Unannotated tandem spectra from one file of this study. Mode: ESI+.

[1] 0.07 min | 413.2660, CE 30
**Strong, 40-100%** 226.8458; 413.2663
**Medium, 10-40%** 226.8388; 226.8552

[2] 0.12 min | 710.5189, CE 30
**Strong, 40-100%** 665.4604; 710.5177
**Medium, 10-40%** 226.8380; 226.8491; 226.8520; 226.8559; 328.0817; 384.1441; 440.2062; 496.2692; 497.2722; 552.3314; 553.3343; 609.3970; 664.4551
**Weak, 0-10%** 327.0783; 385.1462; 441.2108

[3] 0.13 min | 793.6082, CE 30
**Strong, 40-100%** 130.1590
**Medium, 10-40%** 131.1622; 226.8443; 226.8490
**Weak, 0-10%** 226.8600; 793.6086

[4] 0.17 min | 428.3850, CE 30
**Strong, 40-100%** 226.8534; 271.1541; 309.2792

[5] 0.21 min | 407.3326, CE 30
**Strong, 40-100%** 407.3319
**Medium, 10-40%** 226.8490

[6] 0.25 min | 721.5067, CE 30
**Strong, 40-100%** 226.8488; 226.8546; 721.5067
**Medium, 10-40%** 226.8461

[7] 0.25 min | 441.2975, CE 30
**Strong, 40-100%** 226.8490; 441.2968
**Medium, 10-40%** 226.8447; 380.3885
**Weak, 0-10%** 89.0599; 226.8619

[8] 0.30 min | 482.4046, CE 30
**Strong, 40-100%** 89.0597; 226.8492; 465.3771
**Medium, 10-40%** 133.0859; 482.4041

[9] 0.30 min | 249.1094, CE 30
**Strong, 40-100%** 249.1105
**Medium, 10-40%** 226.8445

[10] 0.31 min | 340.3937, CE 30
**Strong, 40-100%** 340.3934
**Medium, 10-40%** 226.8563
**Weak, 0-10%** 60.0808; 226.8405

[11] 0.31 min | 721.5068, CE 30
**Strong, 40-100%** 226.8491
**Medium, 10-40%** 721.5088

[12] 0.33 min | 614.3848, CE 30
**Strong, 40-100%** 89.0597; 133.0859; 226.8408; 226.8488; 226.8569; 605.8708
**Medium, 10-40%** 614.3841

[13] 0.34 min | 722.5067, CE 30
**Strong, 40-100%** 226.8382; 226.8562; 722.5094

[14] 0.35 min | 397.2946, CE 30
**Strong, 40-100%** 121.0646; 226.8382; 226.8558; 271.1539; 352.3578

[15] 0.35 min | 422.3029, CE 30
**Strong, 40-100%** 226.8532; 422.3035

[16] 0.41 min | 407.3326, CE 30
**Strong, 40-100%** 226.8536; 407.3321
**Medium, 10-40%** 361.3275

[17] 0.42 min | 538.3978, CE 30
**Strong, 40-100%** 226.8418; 226.8579; 538.3981

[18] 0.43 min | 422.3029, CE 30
**Strong, 40-100%** 226.8533; 422.3044

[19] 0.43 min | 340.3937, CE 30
**Strong, 40-100%** 340.3937
**Medium, 10-40%** 226.8489
**Weak, 0-10%** 60.0807

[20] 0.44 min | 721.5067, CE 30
**Strong, 40-100%** 226.8489; 721.5066

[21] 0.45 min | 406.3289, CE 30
**Strong, 40-100%** 406.3290
**Medium, 10-40%** 226.8545; 360.3235
**Weak, 0-10%** 226.8371

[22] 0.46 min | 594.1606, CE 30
**Strong, 40-100%** 149.0231; 226.8485; 577.1343
**Medium, 10-40%** 193.0493; 310.3105

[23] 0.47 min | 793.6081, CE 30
**Strong, 40-100%** 130.1590
**Medium, 10-40%** 131.1623; 226.8416; 226.8455; 226.8493; 226.8599
**Weak, 0-10%** 226.8542; 793.6091

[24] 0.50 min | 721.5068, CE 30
**Strong, 40-100%** 226.8490; 226.8517; 721.5066

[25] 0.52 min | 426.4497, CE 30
**Strong, 40-100%** 226.8491; 381.3916; 426.4504

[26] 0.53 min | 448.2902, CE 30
**Strong, 40-100%** 226.8555
**Medium, 10-40%** 226.8406

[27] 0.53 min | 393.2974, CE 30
**Strong, 40-100%** 393.2975
**Medium, 10-40%** 113.0597; 114.0630; 226.8528
**Weak, 0-10%** 226.8393; 226.8490

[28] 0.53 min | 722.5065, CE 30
**Strong, 40-100%** 226.8492; 722.5050

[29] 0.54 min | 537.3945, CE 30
**Strong, 40-100%** 537.3949
**Weak, 0-10%** 226.8449; 226.8561; 226.8630; 281.2955; 282.2789

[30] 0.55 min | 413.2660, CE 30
**Strong, 40-100%** 226.8433; 226.8461; 226.8516; 413.2662
**Medium, 10-40%** 226.8490; 226.8541; 226.8598
